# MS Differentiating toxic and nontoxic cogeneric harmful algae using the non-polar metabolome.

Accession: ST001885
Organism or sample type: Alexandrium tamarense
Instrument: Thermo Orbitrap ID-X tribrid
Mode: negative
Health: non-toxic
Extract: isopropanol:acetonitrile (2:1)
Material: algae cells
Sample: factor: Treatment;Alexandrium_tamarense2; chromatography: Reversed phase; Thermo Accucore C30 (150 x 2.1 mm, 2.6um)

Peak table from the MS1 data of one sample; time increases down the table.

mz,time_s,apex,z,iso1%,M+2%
627.464,312,6.2e5,1,36,-
1227.670,312,6.0e5,1,79,25
509.495,312,3.3e5,-,-,-
753.555,312,2.9e5,1,48,-
853.554,312,1.7e5,-,-,-
817.504,312,1.6e5,1,68,-
719.656,313,7.6e5,1,52,-
686.503,313,4.7e5,1,41,-
811.552,313,2.8e5,-,-,-
511.485,313,2.0e5,-,-,-
595.530,313,1.9e5,1,57,-
1436.166,313,1.8e5,1,139,74
642.531,313,1.0e6,1,46,10
785.566,313,8.5e5,1,50,16
749.534,313,4.7e5,1,49,-
577.520,313,3.8e5,-,-,-
845.630,313,3.7e5,1,59,-
695.503,313,3.1e5,-,-,-
800.553,313,1.8e5,-,-,-
584.525,314,5.9e5,1,39,-
571.497,314,3.4e5,-,-,-
781.563,314,2.1e5,-,-,-
699.568,314,1.7e5,-,-,-
1066.655,314,1.2e6,1,54,19
665.500,314,8.4e5,1,43,-
1253.974,314,6.9e5,1,86,44
537.490,314,6.1e5,1,47,-
1279.973,314,5.8e5,1,86,32
1093.477,314,3.5e5,1,104,-
521.495,314,2.4e5,1,36,-
731.594,314,2.3e5,1,30,-
649.514,314,2.0e5,1,47,-
843.615,314,1.8e5,-,-,-
1095.475,315,4.7e5,1,76,27
1225.981,315,3.8e5,1,70,44
523.511,315,3.1e5,-,-,-
565.520,315,3.1e5,1,39,-
625.460,315,2.7e5,1,53,-
795.615,315,2.3e5,-,-,-
1252.977,315,2.2e5,-,-,-
667.515,315,2.2e5,-,-,-
828.585,315,1.9e5,-,-,-
638.536,315,1.9e5,-,-,-
578.523,315,1.7e5,-,-,-
507.479,315,4.3e5,1,40,-
855.636,315,4.2e5,1,57,-
580.494,315,2.2e5,-,-,-
653.500,315,1.7e5,-,-,-
747.484,316,4.5e5,1,53,-
622.541,316,3.1e5,1,35,-
255.233,316,2.6e5,-,-,-
791.640,316,2.3e5,-,-,-
658.518,317,4.8e5,1,47,32
736.535,317,4.7e5,1,52,-
858.548,317,3.8e5,1,39,-
983.539,317,3.5e5,1,55,-
606.591,317,3.2e5,-,-,-
1490.058,317,3.0e5,1,102,66
764.581,317,2.6e5,1,53,-
1626.111,317,2.5e5,1,95,47
814.561,317,1.8e5,-,-,-
685.537,317,1.8e5,-,-,-
782.525,317,7.8e5,1,37,9
563.504,317,3.8e5,-,-,-
173.435,317,3.3e5,-,-,-
1542.025,317,1.8e5,1,100,-
1577.079,318,6.6e5,1,106,78
628.552,318,3.8e5,1,36,-
1699.093,318,3.1e5,1,107,98
951.514,318,2.5e5,1,62,-
1570.036,319,5.4e5,1,129,87
943.501,319,5.3e5,1,70,43
1067.507,319,2.9e5,1,98,60
1132.826,319,2.6e5,1,87,-
664.309,319,2.3e5,-,-,-
705.512,319,8.5e5,1,45,-
1725.108,319,6.7e5,1,118,91
704.515,320,2.0e5,-,-,-
1696.084,320,2.2e5,1,95,56
1517.058,320,2.2e5,1,115,73
884.564,321,5.4e5,1,56,-
801.565,321,4.6e5,1,56,-
1479.042,321,3.3e5,1,97,47
819.586,321,2.9e5,-,-,-
1069.667,321,2.0e5,-,-,-
722.503,321,1.8e5,1,63,-
694.563,322,1.2e6,1,36,-
905.652,322,6.7e5,1,65,23
787.552,322,5.3e5,1,57,14
1354.005,322,4.3e5,1,77,60
947.678,322,4.1e5,1,63,-
845.630,322,4.0e5,1,43,-
819.615,322,2.9e5,1,66,-
781.563,322,2.9e5,1,50,-
1380.005,322,2.9e5,1,93,-
676.513,322,2.5e5,1,41,-
732.521,322,2.3e5,-,-,-
598.497,322,2.3e5,1,39,-
819.709,322,2.1e5,1,38,-
560.481,322,1.9e5,-,-,-
879.636,322,1.7e5,1,72,-
900.658,323,1.1e6,1,71,23
800.626,323,9.5e5,1,45,13
775.558,323,5.1e5,1,55,-
694.524,323,1.7e5,-,-,-
675.476,323,7.8e5,1,58,41
667.515,323,3.3e5,-,-,-
691.515,323,2.0e5,-,-,-
797.500,324,5.3e5,1,42,-
1121.934,324,5.2e5,1,81,39
799.482,324,4.4e5,1,55,-
779.725,324,2.4e5,1,54,-
797.630,324,1.9e5,1,51,-
527.433,324,1.8e5,-,-,-
1610.031,324,6.6e5,1,142,84
255.233,324,4.1e5,-,-,-
507.443,325,2.7e5,1,43,-
743.583,325,2.3e5,1,49,-
1037.512,325,2.1e5,1,69,-
804.583,325,2.0e5,-,-,-
869.561,325,4.0e5,1,52,17
897.662,325,2.8e5,1,65,-
1013.550,325,2.1e5,1,82,-
991.506,325,2.0e5,1,59,-
1148.953,325,1.9e5,-,-,-
1007.865,326,4.7e5,1,65,32
159.975,326,2.0e5,-,-,-
1147.950,326,1.6e5,-,-,-
1352.028,326,7.4e5,1,91,41
791.545,326,2.7e5,1,47,41
1608.052,326,2.4e5,1,149,57
579.535,326,2.3e5,-,-,-
986.540,326,1.9e5,-,-,-
858.595,327,3.4e5,1,48,-
1042.584,327,3.0e5,-,-,-
1041.581,327,2.7e5,-,-,-
1305.900,327,2.4e5,1,87,57
1380.021,327,1.9e5,1,97,-
1378.044,328,7.6e5,1,113,43
467.284,328,7.1e5,1,24,-
367.358,328,6.1e5,1,34,-
1033.881,328,6.0e5,1,95,42
952.546,328,4.9e5,1,65,19
735.589,328,2.9e5,1,56,-
900.621,328,2.8e5,1,40,-
1163.381,328,2.3e5,1,29,-
173.435,328,2.2e5,-,-,-
844.571,328,1.7e5,-,-,-
701.492,328,8.5e5,1,57,36
1634.067,328,7.0e5,1,113,65
787.610,328,1.6e5,-,-,-
717.615,329,1.0e6,1,52,18
577.520,329,4.6e5,1,41,-
761.605,329,2.4e5,1,55,-
1035.571,329,1.8e5,-,-,-
887.626,329,1.8e5,1,52,-
825.498,329,4.9e5,1,53,18
1273.874,329,2.5e5,1,101,-
689.645,329,2.1e5,-,-,-
537.527,329,1.9e5,-,-,-
1760.115,329,1.9e5,1,96,59
1504.091,330,3.1e5,1,82,57
523.511,330,3.3e5,-,-,-
789.625,330,2.4e5,-,-,-
1432.037,330,1.7e5,1,81,-
881.575,331,1.2e6,1,52,22
827.539,331,5.7e5,1,59,29
707.656,331,4.4e5,1,47,-
537.490,331,4.4e5,-,-,-
858.548,331,3.3e5,1,40,-
521.495,331,3.1e5,-,-,-
951.546,331,2.4e5,-,-,-
1406.038,331,2.4e5,1,102,46
997.693,331,2.3e5,-,-,-
821.630,331,2.3e5,-,-,-
745.599,331,2.1e5,1,65,-
858.623,331,1.6e5,-,-,-
595.542,331,3.5e5,1,46,-
880.578,331,2.8e5,-,-,-
694.563,333,6.1e5,1,46,-
1609.147,333,2.0e5,1,69,62
805.729,333,1.8e5,-,-,-
884.564,333,1.2e6,1,47,16
1634.160,334,2.5e5,1,105,61
799.582,334,1.7e5,-,-,-
719.594,335,3.5e5,1,56,-
1035.532,335,2.0e5,1,70,-
1739.122,335,1.8e5,1,168,-
971.549,335,7.0e5,-,-,-
697.468,335,2.5e5,1,37,-
856.607,335,1.7e5,1,80,-
628.484,336,1.4e6,1,18,-
789.565,336,7.5e5,-,-,-
953.529,336,7.5e5,1,79,25
1153.943,336,7.1e5,1,66,27
691.501,336,5.7e5,1,41,-
787.594,336,4.2e5,1,43,-
757.563,336,4.0e5,1,45,27
1179.942,336,2.7e5,1,81,34
645.495,336,2.4e5,-,-,-
593.551,336,2.0e5,-,-,-
1152.946,336,1.7e5,-,-,-
745.610,336,4.7e5,1,53,-
585.473,336,3.6e5,1,28,-
591.535,336,2.6e5,-,-,-
1018.513,336,1.7e5,-,-,-
733.672,337,3.0e5,-,-,-
1448.047,337,2.5e5,1,108,57
981.524,337,1.9e5,-,-,-
1724.268,337,1.8e5,1,82,-
1088.664,337,1.7e5,-,-,-
1179.959,338,2.6e5,1,99,35
1021.680,338,7.7e5,1,46,11
881.652,338,2.9e5,-,-,-
997.693,338,2.9e5,1,61,-
610.541,338,2.6e5,1,41,-
943.664,338,2.1e5,-,-,-
1860.380,339,5.2e5,1,134,92
535.474,339,3.4e5,1,49,-
805.620,339,3.2e5,1,59,-
987.490,339,1.9e5,1,54,-
654.500,340,1.1e6,-,-,-
611.489,340,6.9e5,1,31,-
942.661,340,3.3e5,-,-,-
882.655,340,1.8e5,1,38,-
1020.676,340,1.2e6,-,-,-
1205.974,340,3.0e5,1,79,44
747.687,340,2.3e5,-,-,-
1231.974,340,2.3e5,1,67,-
733.610,340,2.2e5,-,-,-
841.657,340,2.1e5,1,46,-
1353.832,340,1.9e5,1,70,-
734.675,340,1.6e5,-,-,-
745.578,341,7.2e5,1,46,-
551.506,341,5.3e5,1,37,-
847.646,341,4.2e5,1,64,21
691.661,341,4.2e5,1,54,-
737.536,341,3.8e5,1,46,-
707.656,341,2.8e5,-,-,-
735.687,341,2.4e5,1,56,-
871.646,341,2.3e5,1,70,-
781.543,341,2.0e5,1,59,-
634.505,341,1.9e5,-,-,-
844.595,341,1.9e5,-,-,-
815.641,341,1.8e5,-,-,-
1118.500,341,1.8e5,-,-,-
535.511,341,1.7e5,1,39,-
830.592,341,1.3e6,1,52,14
691.599,341,7.0e5,1,54,-
721.672,341,3.5e5,1,39,-
703.661,341,3.3e5,1,54,-
759.626,341,2.8e5,1,47,-
691.552,341,2.1e5,1,58,-
993.560,341,1.7e5,1,53,-
1006.002,342,8.0e5,1,60,23
807.578,342,6.6e5,1,44,14
595.542,342,6.0e5,1,43,-
751.584,342,5.1e5,1,38,-
293.176,342,3.5e5,-,-,-
705.677,342,2.9e5,1,61,-
985.474,342,2.1e5,1,67,-
869.628,342,1.6e5,-,-,-
663.629,342,1.1e6,1,48,13
515.472,342,6.5e5,1,26,25
1247.311,342,5.6e5,1,68,62
705.512,342,3.9e5,1,51,-
639.477,342,3.6e5,1,33,-
593.487,342,3.2e5,1,41,-
708.578,342,2.8e5,1,51,-
565.405,342,2.5e5,1,43,-
591.404,342,2.2e5,1,52,-
687.520,342,1.8e5,-,-,-
736.573,342,1.7e5,-,-,-
547.399,342,1.6e5,-,-,-
542.492,342,1.6e5,1,49,-
896.509,343,1.8e5,-,-,-
731.528,344,5.6e5,1,37,-
717.615,344,2.8e5,1,50,-
767.571,344,2.2e5,-,-,-
1490.058,344,1.9e5,1,95,54
1627.066,344,2.7e5,1,54,26
1365.976,344,2.0e5,-,-,-
891.578,344,2.0e5,1,62,-
1832.051,345,3.8e5,1,96,94
1672.913,345,2.2e5,1,99,69
723.484,345,2.1e5,1,42,-
973.512,345,6.4e5,1,88,37
848.348,346,6.1e5,1,43,-
691.501,346,2.4e5,1,54,-
773.499,346,2.3e5,-,-,-
799.515,346,1.9e5,-,-,-
833.594,346,1.7e5,1,55,-
628.552,346,1.6e5,-,-,-
976.512,346,2.5e5,-,-,-
1000.530,346,2.0e5,1,88,-
705.579,347,1.2e6,1,50,15
1119.515,347,2.3e5,1,74,-
778.561,348,2.5e5,1,39,-
724.519,349,5.9e5,1,44,15
1549.084,349,2.2e5,1,140,73
988.710,349,2.2e5,1,86,-
1670.138,349,1.6e5,1,140,102
678.529,349,5.0e5,1,35,-
600.513,349,2.9e5,1,42,35
799.582,350,3.0e5,1,51,-
715.533,350,1.8e5,1,61,-
749.605,350,7.1e5,1,42,12
749.499,350,6.6e5,1,37,-
789.565,351,7.0e5,1,44,12
653.584,351,6.9e5,1,45,14
821.630,351,2.4e5,1,73,-
1576.048,351,1.9e5,1,130,71
748.503,351,1.8e5,-,-,-
775.621,351,4.8e5,1,56,-
967.509,351,4.8e5,1,58,28
921.503,351,1.9e5,1,72,25
796.540,351,1.7e5,1,50,-
1258.005,352,6.9e5,1,88,29
1284.004,352,1.9e5,1,77,50
1257.008,352,1.8e5,-,-,-
173.436,352,1.7e5,-,-,-
682.563,352,1.4e6,1,47,12
680.515,352,1.0e6,-,-,-
551.517,352,3.4e5,-,-,-
1013.550,352,3.4e5,1,71,-
1662.873,352,2.8e5,1,80,58
672.534,352,1.9e5,1,62,52
637.505,353,3.1e5,1,46,-
627.476,354,2.4e5,1,37,-
825.604,354,1.9e5,-,-,-
847.646,354,1.8e5,1,65,-
777.600,354,2.5e5,1,47,-
907.667,354,2.2e5,1,57,-
838.307,355,1.2e6,1,42,8
159.975,355,4.4e5,-,-,-
699.568,355,1.7e5,1,44,-
156.981,355,1.7e5,-,-,-
830.592,355,1.2e6,1,53,13
707.527,355,5.2e5,1,53,-
706.531,355,2.0e5,-,-,-
591.535,356,2.8e5,1,37,-
1033.666,356,1.7e5,1,79,35
986.707,356,2.5e5,1,65,33
708.578,356,1.7e5,1,53,-
709.562,357,2.3e5,1,49,-
1382.750,357,2.2e5,1,77,49
1346.750,357,2.1e5,1,67,-
1255.702,359,5.4e5,1,88,32
817.657,360,6.0e5,1,61,20
679.552,360,2.4e5,-,-,-
721.672,361,3.1e5,-,-,-
647.634,361,2.6e5,-,-,-
633.619,361,1.3e6,1,47,13
663.629,361,6.8e5,1,53,-
667.515,361,3.1e5,1,41,-
692.664,361,2.4e5,1,25,-
823.646,361,2.3e5,1,54,-
995.576,362,1.2e6,1,81,21
785.536,362,3.9e5,1,55,-
731.527,362,3.2e5,-,-,-
843.672,362,2.3e5,1,48,-
716.552,362,5.4e5,-,-,-
849.662,362,2.0e5,-,-,-
493.427,364,1.6e5,1,36,-
719.594,365,8.7e5,1,66,13
248.961,365,3.1e5,-,-,-
749.605,365,2.6e5,1,44,-
1147.713,366,4.1e5,1,74,-
791.616,366,3.6e5,1,40,21
749.499,366,2.7e5,1,49,-
605.551,366,2.2e5,1,47,-
747.687,366,2.1e5,-,-,-
705.677,366,2.1e5,1,59,-
735.687,366,2.0e5,1,63,-
722.675,366,1.8e5,-,-,-
899.678,367,2.5e5,1,61,-
565.520,367,2.4e5,1,45,-
655.496,367,9.6e5,1,46,9
883.667,367,9.5e5,1,62,26
693.531,367,4.2e5,1,51,-
566.551,367,3.5e5,1,39,-
654.500,367,2.8e5,-,-,-
819.672,367,1.7e5,-,-,-
629.547,368,5.0e5,1,43,-
1180.117,368,4.7e5,1,87,40
638.553,368,3.4e5,1,52,46
873.662,368,2.3e5,1,58,-
670.563,368,2.2e5,1,52,-
1579.132,370,1.3e6,1,110,70
898.580,370,4.5e5,1,51,-
724.539,370,3.9e5,-,-,-
1576.131,370,5.7e5,1,122,74
599.529,370,3.4e5,1,36,32
723.484,370,2.0e5,-,-,-
677.545,371,3.8e5,1,44,-
1334.749,371,2.6e5,1,77,-
1431.879,371,2.3e5,1,93,34
158.975,371,9.1e5,-,-,-
723.535,371,6.7e5,-,-,-
810.556,372,6.0e5,1,52,14
